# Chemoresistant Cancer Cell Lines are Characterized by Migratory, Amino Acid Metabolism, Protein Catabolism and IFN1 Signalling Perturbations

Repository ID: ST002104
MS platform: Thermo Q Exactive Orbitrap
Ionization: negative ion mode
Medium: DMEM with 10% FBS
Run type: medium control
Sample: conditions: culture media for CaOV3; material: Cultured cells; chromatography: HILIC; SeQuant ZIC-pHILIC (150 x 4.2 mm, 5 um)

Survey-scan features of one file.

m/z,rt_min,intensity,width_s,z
167.8511,15.80,3.9e5,14,-
253.0413,15.80,3.1e5,9,-
241.2169,15.80,2.7e5,13,-
171.8474,15.80,1.9e5,10,-
306.9675,15.82,9.5e5,7,-
308.9646,15.82,6.5e5,10,-
715.4712,15.82,4.9e5,26,1
162.8471,15.82,2.8e5,30,-
166.0147,15.82,2.6e5,16,-
446.1509,15.82,2.1e5,9,-
307.0841,15.82,1.7e5,10,-
320.6625,15.83,8.3e5,17,-
271.7432,15.83,7.9e5,16,-
108.0422,15.83,6.3e5,11,-
310.9625,15.83,4.6e5,9,-
231.9810,15.83,3.6e5,15,-
275.0231,15.83,2.9e5,9,-
134.8788,15.83,2.8e5,6,-
159.9926,15.83,2.4e5,17,-
124.0401,15.83,2.3e5,12,-
209.0777,15.83,2.1e5,4,-
163.9906,15.83,2.0e5,13,-
154.0620,15.85,1.3e6,38,-
158.8509,15.85,7.1e5,19,-
358.6783,15.85,5.0e5,17,-
166.0091,15.85,3.1e5,15,-
189.0126,15.85,2.7e5,12,-
360.6759,15.85,2.6e5,17,-
171.1023,15.85,2.0e5,33,-
372.2215,15.85,1.9e5,30,-
713.4722,15.86,1.2e6,22,1
322.6605,15.86,9.2e5,16,-
101.0241,15.86,8.1e5,37,-
145.0617,15.86,8.1e5,10,-
144.0276,15.86,6.0e5,12,-
126.0170,15.86,3.2e5,13,-
122.0246,15.86,2.7e5,15,-
258.7817,15.86,2.5e5,16,-
235.0663,15.86,2.0e5,7,-
209.9991,15.86,1.9e5,12,-
